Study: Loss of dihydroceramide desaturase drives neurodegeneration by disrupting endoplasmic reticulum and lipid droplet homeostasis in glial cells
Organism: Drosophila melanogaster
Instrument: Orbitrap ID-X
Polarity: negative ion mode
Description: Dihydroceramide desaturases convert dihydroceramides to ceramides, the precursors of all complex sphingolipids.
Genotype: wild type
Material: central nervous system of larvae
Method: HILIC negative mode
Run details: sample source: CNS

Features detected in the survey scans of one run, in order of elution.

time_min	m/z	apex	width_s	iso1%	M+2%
1.88	88.004	9.2e3	56	-	-
1.88	132.929	5.3e3	7	-	-
1.88	154.087	2.9e3	25	-	-
1.88	127.040	2.2e3	32	-	-
1.88	254.221	1.7e3	51	-	-
1.91	157.123	1.6e4	56	11	-
1.91	148.040	9.5e3	13	-	-
1.91	102.056	6.2e3	38	-	-
1.91	109.041	6.0e3	20	-	-
1.91	133.041	5.8e3	16	-	-
1.91	150.017	4.7e3	13	-	-
1.91	165.017	4.7e3	12	-	-
1.91	279.060	4.2e3	11	-	-
1.91	105.046	3.7e3	21	-	-
1.91	115.076	3.7e3	12	-	-
1.91	227.961	3.4e3	18	-	-
1.91	154.026	3.2e3	38	-	-
1.91	212.018	1.7e3	20	-	-
1.94	283.259	2.1e4	24	-	-
1.94	99.019	9.4e3	22	-	-
1.94	141.020	7.9e3	9	-	-
1.94	116.072	7.7e3	55	-	-
1.94	339.123	6.0e3	24	-	-
1.94	169.098	4.7e3	14	-	-
1.94	117.928	4.5e3	7	-	-
1.94	94.013	3.9e3	7	-	-
1.94	302.001	3.7e3	20	-	-
1.94	327.997	3.0e3	20	-	-
1.94	129.092	2.7e3	9	-	-
1.94	100.040	2.4e3	9	-	-
1.94	243.124	2.2e3	70	-	-
1.94	213.150	1.8e3	42	-	-
1.94	405.974	1.7e3	18	-	-
1.97	168.997	9.2e3	7	-	-
1.97	150.987	9.1e3	9	-	-
1.97	171.139	6.1e3	11	-	-
1.97	128.032	5.0e3	11	-	-
1.97	100.986	4.0e3	18	-	-
1.97	151.988	3.9e3	7	-	-
1.97	81.046	3.7e3	9	-	-
1.97	283.254	1.9e3	14	-	-
2.00	146.046	6.2e3	16	-	-
2.00	154.947	5.6e3	25	-	-
2.00	141.030	3.0e3	13	-	-
2.00	155.046	2.8e3	14	-	-
2.00	255.224	1.8e3	22	-	-
2.03	96.977	1.4e4	55	-	-
2.03	110.025	6.1e3	13	-	-
2.03	115.076	4.6e3	18	-	-
2.03	118.041	4.6e3	29	-	-
2.03	143.071	2.8e3	11	-	-
2.03	127.040	2.1e3	16	-	-
2.03	185.118	1.9e3	23	-	-
2.06	101.061	6.2e3	57	-	-
2.06	132.929	6.0e3	18	-	-
2.06	123.902	5.0e3	11	-	-
2.06	137.035	4.8e3	9	-	-
2.06	114.019	4.7e3	11	-	-
2.06	135.045	4.2e3	18	-	-
2.06	93.034	3.6e3	11	-	-
2.06	110.940	3.4e3	11	-	-
2.06	164.071	3.0e3	20	-	-
2.06	185.155	2.8e3	60	-	-
2.06	127.015	2.0e3	22	-	-
2.12	77.014	2.0e3	7	-	-
2.15	102.020	4.5e3	29	-	-
2.15	94.013	3.7e3	22	-	-
2.15	150.017	3.2e3	15	-	-
2.15	104.025	2.8e3	13	-	-
2.15	154.087	2.7e3	11	-	-
2.18	96.970	6.3e3	26	-	-
2.18	282.252	5.5e3	86	-	-
2.18	133.040	5.5e3	11	-	-
2.18	171.139	5.2e3	7	-	-
2.18	137.035	5.0e3	13	-	-
2.18	93.035	4.5e3	26	-	-
2.18	140.919	3.4e3	9	-	-
2.18	160.051	2.7e3	22	-	-
2.18	123.056	2.6e3	13	-	-
2.18	161.046	2.6e3	18	-	-
2.18	225.113	1.8e3	26	-	-
2.21	117.929	7.5e3	33	-	-
2.21	143.035	6.9e3	53	-	-
2.21	137.024	5.3e3	24	-	-
2.21	100.985	4.3e3	11	-	-
2.21	132.057	3.4e3	24	-	-
2.21	158.036	3.0e3	31	-	-
2.21	185.082	2.7e3	20	-	-
2.21	122.025	2.5e3	37	-	-
2.21	92.033	2.4e3	26	-	-
2.24	227.202	1.0e4	86	-	-
2.24	78.918	7.5e3	9	-	-
2.24	114.056	5.5e3	13	-	-
2.24	146.046	5.3e3	16	-	-
2.24	142.917	4.5e3	11	-	-
2.24	144.056	3.6e3	13	-	-
2.24	155.046	3.3e3	13	-	-
2.24	143.071	3.2e3	33	-	-
2.24	100.040	2.4e3	15	-	-
2.24	144.975	2.1e3	18	-	-
2.24	82.041	1.9e3	26	-	-
2.27	76.970	2.1e4	24	-	-
2.27	171.139	5.7e3	7	-	-
2.27	108.020	5.4e3	27	-	-
2.27	171.102	5.4e3	22	-	-
2.27	99.009	3.5e3	9	-	-
2.27	99.045	3.3e3	24	-	-
2.27	112.040	2.9e3	18	-	-
2.27	71.014	2.7e3	24	-	-
2.27	339.927	2.4e3	31	-	-
2.27	178.062	1.8e3	109	-	-
2.27	178.844	1.7e3	11	-	-
2.30	283.259	1.7e4	26	-	-
2.30	336.899	5.8e3	49	-	-
2.30	125.035	5.3e3	7	-	-
2.30	140.919	4.7e3	15	-	-
2.30	130.051	3.5e3	16	-	-
2.30	252.884	3.2e3	18	-	-
2.30	254.882	3.1e3	18	-	-
2.30	159.066	3.0e3	67	-	-
2.30	96.985	2.9e3	44	-	-
2.30	127.040	2.6e3	50	-	-
2.30	94.005	2.4e3	16	-	-
2.30	146.025	2.2e3	78	-	-
2.30	256.232	2.2e3	79	-	-
2.30	201.113	2.0e3	18	-	-
2.30	105.019	1.9e3	29	-	-
2.30	241.108	1.7e3	49	-	-
2.33	130.931	1.8e4	77	-	-
2.33	82.030	9.4e3	71	-	-
2.33	88.039	8.3e3	16	-	-
2.33	148.040	8.0e3	29	12	-
2.33	129.055	5.8e3	20	-	-
2.33	120.057	5.5e3	29	-	-
2.33	297.244	4.4e3	80	-	-
2.33	162.982	3.9e3	22	-	-
2.33	336.327	2.5e3	77	-	-
2.33	213.186	2.4e3	36	-	-
2.33	123.020	2.1e3	24	-	-
2.33	267.233	2.0e3	15	-	-
2.36	256.236	2.5e4	79	10	-
2.36	80.916	9.1e3	9	-	-
2.36	169.098	6.7e3	26	-	-
2.36	133.040	6.4e3	11	-	-
2.36	241.217	5.0e3	60	-	-
2.36	101.024	4.6e3	26	-	-
2.36	148.051	3.8e3	26	-	-
2.36	272.883	3.8e3	47	-	-
2.36	122.036	3.6e3	33	-	-
2.36	129.092	3.3e3	44	-	-
2.36	124.040	3.0e3	43	-	-
2.36	145.050	3.0e3	22	-	-
2.36	164.071	2.9e3	7	-	-
2.36	117.056	2.8e3	52	-	-
2.36	100.040	2.7e3	11	-	-
2.36	169.849	2.4e3	16	-	-
2.39	194.906	2.4e4	51	-	-
2.39	154.947	1.0e4	29	-	-
2.39	136.051	6.2e3	20	-	-
2.39	147.030	5.5e3	11	-	-
2.39	235.954	5.4e3	31	-	-
2.39	143.107	4.9e3	11	-	-
2.39	139.051	3.7e3	66	-	-
2.39	269.249	3.7e3	60	-	-
2.39	141.030	3.2e3	18	-	-
2.39	104.025	3.1e3	20	-	-
2.39	155.071	2.2e3	73	-	-
2.39	144.975	2.2e3	18	-	-
2.39	107.050	2.1e3	55	-	-
2.39	133.052	1.9e3	49	-	-
2.42	132.929	7.6e3	31	-	-
2.42	199.170	6.6e3	80	-	-
2.42	132.020	5.0e3	20	-	-
2.42	168.050	4.7e3	24	-	-
2.42	85.004	4.6e3	26	-	-
2.42	142.051	4.5e3	35	-	-
2.42	236.005	4.3e3	31	-	-
2.42	187.097	4.3e3	18	-	-
2.42	195.906	3.5e3	49	-	-
2.42	111.056	2.8e3	15	-	-
2.42	119.035	2.3e3	26	-	-
2.42	72.993	1.8e3	16	-	-
2.42	97.066	1.7e3	85	-	-
2.42	118.029	1.7e3	11	-	-
2.48	76.970	2.0e4	33	-	-
2.48	136.943	7.2e3	22	-	-
2.48	114.056	5.4e3	26	-	-
2.48	124.040	3.8e3	7	-	-
2.48	157.087	2.9e3	13	-	-
2.48	84.009	2.0e3	33	-	-
2.51	255.229	2.1e4	39	-	-
2.51	169.098	6.0e3	13	-	-
2.51	74.024	5.7e3	76	-	-
2.51	102.020	5.2e3	29	-	-
2.51	360.072	4.6e3	44	-	-
2.51	125.900	3.7e3	17	-	-
2.51	110.940	3.7e3	22	-	-
2.51	135.894	3.3e3	7	-	-
2.51	196.073	3.2e3	24	-	-
2.51	74.991	2.8e3	51	-	-
